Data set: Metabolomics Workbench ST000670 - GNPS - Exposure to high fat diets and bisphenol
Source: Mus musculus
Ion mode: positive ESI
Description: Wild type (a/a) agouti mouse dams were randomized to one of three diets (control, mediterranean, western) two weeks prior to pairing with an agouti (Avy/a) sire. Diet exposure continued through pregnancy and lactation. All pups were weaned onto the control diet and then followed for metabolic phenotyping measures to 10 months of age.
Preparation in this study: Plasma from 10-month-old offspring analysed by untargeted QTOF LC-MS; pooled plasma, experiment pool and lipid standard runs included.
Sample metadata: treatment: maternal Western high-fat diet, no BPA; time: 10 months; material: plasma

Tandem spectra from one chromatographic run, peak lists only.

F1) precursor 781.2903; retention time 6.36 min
{mz[184.0730]=9153 mz[576.5090]=811 mz[579.5346]=2083 mz[580.5380]=9999 mz[581.5418]=6446 mz[597.4845]=1318 mz[598.4896]=3055 mz[721.4799]=966 mz[722.4828]=3966 mz[758.5687]=8795 mz[759.5748]=5727 mz[760.5770]=3181 mz[761.5801]=974 mz[770.5712]=2780}

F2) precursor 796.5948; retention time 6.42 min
{mz[184.0730]=2040 mz[579.5339]=788 mz[580.5381]=5273 mz[607.5545]=121 mz[737.4530]=168 mz[779.5626]=845 mz[784.5884]=271 mz[785.5906]=227 mz[786.5938]=113 mz[796.5851]=9999}

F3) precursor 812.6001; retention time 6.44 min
{mz[184.0729]=1323 mz[185.0764]=406 mz[186.0773]=400 mz[187.0807]=87 mz[623.4996]=57 mz[627.5316]=52 mz[784.5858]=85 mz[785.5864]=106 mz[806.5687]=1575 mz[808.5888]=86 mz[809.5878]=93 mz[809.9882]=67 mz[812.5987]=9999}

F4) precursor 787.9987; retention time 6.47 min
{mz[124.9993]=439 mz[184.0734]=9999 mz[185.0763]=1810 mz[186.0774]=1153 mz[784.5844]=3208}

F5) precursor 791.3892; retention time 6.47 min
{mz[184.0732]=9999 mz[185.0758]=815 mz[502.3273]=205 mz[550.3308]=351 mz[649.5178]=3921 mz[650.5219]=4070 mz[758.5665]=512 mz[782.5718]=799 mz[784.5867]=393 mz[787.5949]=947}

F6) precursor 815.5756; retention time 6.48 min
{mz[124.9995]=284 mz[184.0735]=6884 mz[185.0764]=1413 mz[504.3467]=202 mz[809.5882]=9999}

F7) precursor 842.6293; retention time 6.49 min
{mz[184.0726]=2641 mz[759.5718]=362 mz[784.5837]=8114 mz[809.5894]=1097 mz[842.6274]=9999}

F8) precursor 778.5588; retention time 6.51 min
{mz[184.0727]=688 mz[575.5028]=9999 mz[579.5350]=2154 mz[637.5210]=1110 mz[716.5244]=4130 mz[758.5623]=305 mz[778.5654]=2610}

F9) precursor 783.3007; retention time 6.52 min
{mz[184.0734]=9999 mz[185.0760]=1195 mz[781.0632]=337}

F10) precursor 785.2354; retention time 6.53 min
{mz[86.0975]=336 mz[124.9998]=765 mz[184.0729]=9999 mz[184.8515]=265 mz[184.8639]=245 mz[184.9602]=528 mz[185.0752]=2283 mz[782.0716]=248 mz[783.0736]=1223 mz[783.5717]=256}

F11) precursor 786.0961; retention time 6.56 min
{mz[124.9998]=368 mz[184.0733]=9999 mz[185.0762]=2324 mz[186.0777]=497 mz[772.5863]=444 mz[783.0669]=219 mz[784.0708]=223}

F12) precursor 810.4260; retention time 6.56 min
{mz[124.9996]=387 mz[184.0732]=9999 mz[185.0760]=3050 mz[186.0777]=1184 mz[786.5933]=347 mz[807.9993]=1055}

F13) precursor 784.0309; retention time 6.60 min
{mz[86.0976]=232 mz[125.0002]=576 mz[184.0735]=9999 mz[184.8507]=251 mz[184.9606]=622 mz[185.0718]=478 mz[185.1668]=246 mz[385.2727]=252 mz[496.3394]=360 mz[748.5223]=278 mz[782.0743]=1573}

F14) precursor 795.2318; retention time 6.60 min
{mz[124.9995]=365 mz[184.0731]=9936 mz[185.0757]=465 mz[496.3424]=249 mz[780.5477]=230 mz[784.5839]=9999}

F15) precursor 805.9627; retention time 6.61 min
{mz[184.0731]=9999 mz[623.4980]=640 mz[747.4933]=762 mz[784.5853]=2453 mz[785.5872]=2324 mz[786.5911]=659 mz[796.5835]=5263 mz[803.9948]=206}

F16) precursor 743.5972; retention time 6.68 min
{mz[184.0730]=9999 mz[185.0759]=1294 mz[429.3729]=824 mz[601.5189]=645 mz[602.5220]=7812 mz[734.5688]=1061 mz[735.5734]=1050 mz[741.1968]=363}

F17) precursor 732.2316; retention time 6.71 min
{mz[184.0731]=3957 mz[185.0769]=365 mz[203.1803]=369 mz[266.2837]=784 mz[269.2267]=339 mz[279.2685]=424 mz[330.2818]=228 mz[361.2744]=6581 mz[364.2614]=3281 mz[438.2971]=259 mz[484.2829]=339 mz[583.5081]=2084 mz[706.5154]=345 mz[724.5281]=9999}

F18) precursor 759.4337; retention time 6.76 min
{mz[184.0728]=9999 mz[185.0755]=1026 mz[757.1385]=211}

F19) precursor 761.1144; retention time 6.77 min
{mz[86.0975]=522 mz[124.9997]=1213 mz[184.0727]=9999 mz[184.8503]=274 mz[184.8638]=413 mz[184.9595]=739 mz[185.0746]=1881 mz[496.3382]=365 mz[758.1471]=579 mz[759.1495]=863 mz[759.5693]=246}

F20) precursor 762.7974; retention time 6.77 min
{mz[124.9994]=462 mz[184.0729]=9999 mz[185.0757]=4284 mz[186.0774]=2284 mz[760.1473]=931}

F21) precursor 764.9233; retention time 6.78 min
{mz[124.9991]=315 mz[184.0730]=9999 mz[185.0759]=4290 mz[186.0772]=3486 mz[187.0798]=673 mz[579.5342]=912 mz[762.5908]=5590}

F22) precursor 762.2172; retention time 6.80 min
{mz[86.0974]=273 mz[124.9997]=612 mz[184.0730]=9999 mz[185.0758]=3816 mz[186.0775]=1302 mz[759.1472]=275 mz[760.1481]=595}

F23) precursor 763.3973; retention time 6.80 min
{mz[124.9994]=273 mz[184.0733]=9999 mz[185.0760]=3524 mz[186.0776]=2295 mz[187.0799]=251 mz[761.1457]=420 mz[761.5861]=208}

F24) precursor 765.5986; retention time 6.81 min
{mz[184.0728]=3762 mz[185.0761]=1496 mz[186.0761]=1476 mz[187.0806]=232 mz[580.5352]=606 mz[762.5938]=575 mz[763.5931]=9999 mz[765.5993]=5351}

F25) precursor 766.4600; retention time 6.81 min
{mz[184.0723]=4032 mz[185.0757]=544 mz[186.0751]=601 mz[187.0784]=276 mz[339.2881]=733 mz[577.5107]=236 mz[580.5367]=1408 mz[581.5381]=397 mz[625.5175]=9999 mz[762.5916]=278 mz[763.5900]=4175 mz[764.5896]=668}

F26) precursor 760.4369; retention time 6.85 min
{mz[86.0972]=364 mz[124.9995]=828 mz[184.0723]=9999 mz[184.8586]=951 mz[184.9585]=840 mz[185.0644]=854 mz[185.1662]=708 mz[186.9423]=228 mz[478.3269]=212 mz[496.3380]=764 mz[504.3418]=319 mz[577.5163]=328 mz[758.1494]=2228}

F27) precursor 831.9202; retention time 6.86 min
{mz[124.9996]=395 mz[184.0727]=9999 mz[185.0750]=264 mz[496.3381]=340 mz[504.3494]=219 mz[627.5337]=206 mz[649.5131]=2180 mz[760.5842]=4062 mz[773.5058]=2208 mz[786.6025]=236 mz[810.5980]=4367 mz[811.6017]=5224 mz[812.6053]=1142}

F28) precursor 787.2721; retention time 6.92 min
{mz[86.0974]=398 mz[124.9996]=920 mz[184.0726]=9999 mz[184.8504]=306 mz[184.8643]=270 mz[184.9598]=627 mz[185.0749]=2666 mz[524.3692]=274 mz[525.3732]=287 mz[784.0813]=307 mz[785.0833]=1524}

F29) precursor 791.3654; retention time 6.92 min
{mz[124.9993]=590 mz[184.0727]=9999 mz[185.0753]=1959 mz[524.3694]=207 mz[525.3772]=230 mz[786.5958]=610 mz[787.6010]=6298}

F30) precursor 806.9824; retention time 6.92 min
{mz[184.0723]=4687 mz[185.0763]=219 mz[186.0773]=207 mz[786.6005]=9999 mz[787.6036]=3681 mz[790.6109]=532 mz[791.6111]=2761}

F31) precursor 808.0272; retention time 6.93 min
{mz[184.0725]=7255 mz[185.0754]=398 mz[625.5155]=881 mz[749.5069]=861 mz[786.6000]=9999 mz[787.6027]=8466 mz[788.6066]=2815 mz[791.6149]=638}

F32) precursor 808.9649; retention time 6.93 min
{mz[146.9807]=252 mz[184.0726]=9999 mz[185.0748]=487 mz[603.5360]=606 mz[604.5383]=215 mz[625.5143]=2079 mz[626.5154]=430 mz[749.5074]=2386 mz[750.5102]=622 mz[786.6004]=3692 mz[787.6002]=5323 mz[788.6061]=3052 mz[789.6105]=963 mz[790.6157]=222}

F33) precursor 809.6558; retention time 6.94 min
{mz[184.0733]=9999 mz[626.5199]=246 mz[749.5084]=233 mz[750.5101]=360 mz[786.5992]=568 mz[787.6010]=241 mz[808.0041]=243 mz[809.6466]=3369}

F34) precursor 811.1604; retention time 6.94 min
{mz[86.0974]=284 mz[124.9996]=676 mz[184.0727]=9999 mz[184.9602]=380 mz[185.0751]=1667 mz[524.3701]=214 mz[808.0045]=273 mz[809.0044]=847}

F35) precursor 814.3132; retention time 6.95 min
{mz[124.9987]=280 mz[184.0728]=9999 mz[185.0758]=3066 mz[186.0771]=1752 mz[812.0057]=240 mz[812.6057]=7168}

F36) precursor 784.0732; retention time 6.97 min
{mz[184.0724]=9999 mz[185.0751]=486 mz[299.0611]=1854 mz[344.9744]=411 mz[359.0261]=279 mz[415.0355]=427 mz[503.1062]=804 mz[519.1396]=469 mz[536.1622]=2320}

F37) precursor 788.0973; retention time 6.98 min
{mz[86.0972]=266 mz[124.9995]=637 mz[184.0727]=9999 mz[185.0755]=3269 mz[186.0771]=723 mz[785.0772]=391 mz[786.0784]=401}

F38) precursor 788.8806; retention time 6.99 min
{mz[124.9994]=416 mz[184.0727]=9999 mz[185.0755]=4214 mz[186.0773]=2071 mz[786.0793]=996}

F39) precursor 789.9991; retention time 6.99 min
{mz[124.9990]=285 mz[184.0730]=9999 mz[185.0759]=3530 mz[186.0772]=2322 mz[187.0802]=302 mz[787.0803]=306}

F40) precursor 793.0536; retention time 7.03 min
{mz[184.0721]=2007 mz[651.5319]=1034 mz[652.5372]=1496 mz[774.5971]=9999 mz[782.5661]=210}

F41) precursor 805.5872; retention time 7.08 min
{mz[184.0718]=411 mz[341.3046]=1594 mz[502.3275]=561 mz[506.3580]=497 mz[603.5312]=213 mz[627.5329]=9999 mz[768.5516]=2102}

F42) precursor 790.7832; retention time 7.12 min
{mz[184.0728]=9999 mz[185.0759]=3245 mz[186.0770]=3299 mz[187.0799]=681 mz[387.2903]=569 mz[649.5162]=495 mz[776.6052]=9567 mz[788.0807]=475}

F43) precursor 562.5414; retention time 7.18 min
{mz[195.1227]=261 mz[252.2673]=1019 mz[264.2683]=9999 mz[282.2787]=1210 mz[504.5165]=234 mz[516.5152]=571 mz[517.4629]=261 mz[534.5233]=6127 mz[562.5408]=474}

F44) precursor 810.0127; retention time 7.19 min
{mz[184.0734]=9999 mz[796.6209]=5429 mz[808.0082]=363}

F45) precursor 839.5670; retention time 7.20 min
{mz[184.0731]=9999 mz[185.0755]=1398 mz[186.0767]=726 mz[836.6141]=5849 mz[836.9542]=283}

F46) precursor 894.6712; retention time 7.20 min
{mz[184.0728]=2182 mz[185.0759]=478 mz[186.0762]=239 mz[836.6161]=3486 mz[838.6219]=226 mz[839.6276]=9999 mz[894.6616]=674}

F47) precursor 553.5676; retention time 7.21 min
{mz[252.2677]=384 mz[253.2717]=382 mz[264.2688]=4638 mz[265.2723]=4934 mz[282.2788]=550 mz[283.2821]=644 mz[505.5154]=344 mz[517.5170]=1135 mz[535.5266]=9999}

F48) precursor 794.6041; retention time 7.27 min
{mz[184.0729]=1800 mz[653.5494]=3432 mz[785.6501]=701 mz[792.0528]=70 mz[794.5970]=9999}

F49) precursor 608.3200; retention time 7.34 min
{mz[143.0154]=428 mz[223.0520]=222 mz[224.0539]=239 mz[279.1122]=393 mz[280.1182]=491 mz[281.1194]=492 mz[329.2137]=1110 mz[335.1747]=223 mz[336.1800]=417 mz[337.1838]=529 mz[338.1866]=225 mz[515.4108]=3278 mz[532.4378]=598 mz[608.3254]=9999}

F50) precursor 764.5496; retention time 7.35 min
{mz[184.0736]=9999 mz[185.0762]=2284 mz[186.0775]=735 mz[762.1613]=281}

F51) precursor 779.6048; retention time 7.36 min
{mz[361.2737]=295 mz[387.2887]=492 mz[388.2916]=293 mz[637.5551]=6183 mz[638.5593]=9999}

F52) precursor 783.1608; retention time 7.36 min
{mz[184.0728]=2784 mz[185.0771]=317 mz[387.2903]=244 mz[388.2921]=341 mz[637.5558]=1426 mz[638.5594]=9999 mz[642.5531]=461 mz[765.6384]=395 mz[778.5726]=838 mz[779.5793]=8795}

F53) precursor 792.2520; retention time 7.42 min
{mz[124.9995]=246 mz[184.0726]=9999 mz[185.0754]=3173 mz[186.0770]=2808 mz[187.0800]=528 mz[651.5405]=261 mz[772.6197]=7702 mz[790.0839]=287}

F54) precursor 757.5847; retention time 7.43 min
{mz[236.2370]=724 mz[264.2677]=2959 mz[265.2711]=1149 mz[558.5588]=668 mz[559.5635]=1097 mz[576.5698]=2461 mz[577.5740]=4028 mz[595.5862]=523 mz[614.5585]=1064 mz[615.5605]=4443 mz[616.5663]=3266 mz[738.6218]=3874 mz[739.6254]=9999 mz[757.5822]=5746}

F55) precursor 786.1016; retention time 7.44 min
{mz[184.0730]=9999 mz[185.0755]=445 mz[766.6104]=821 mz[784.0939]=250}

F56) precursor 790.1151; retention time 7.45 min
{mz[124.9993]=320 mz[184.0729]=9999 mz[185.0758]=2178 mz[186.0771]=447 mz[786.6018]=518 mz[788.0782]=297}

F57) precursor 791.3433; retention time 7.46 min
{mz[184.0729]=9999 mz[185.0756]=3220 mz[186.0769]=1841 mz[789.0871]=338}

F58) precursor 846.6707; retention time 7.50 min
{mz[184.0730]=3403 mz[788.6152]=9999 mz[814.6302]=5366 mz[846.6643]=2771}

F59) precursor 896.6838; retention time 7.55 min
{mz[184.0727]=1817 mz[799.6645]=2966 mz[838.6314]=9999 mz[896.6826]=2234}

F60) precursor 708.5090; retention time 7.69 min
{mz[383.1405]=413 mz[439.2024]=1333 mz[495.2650]=4602 mz[551.3270]=4240 mz[607.3892]=4926 mz[663.4523]=9999 mz[708.5107]=7543}
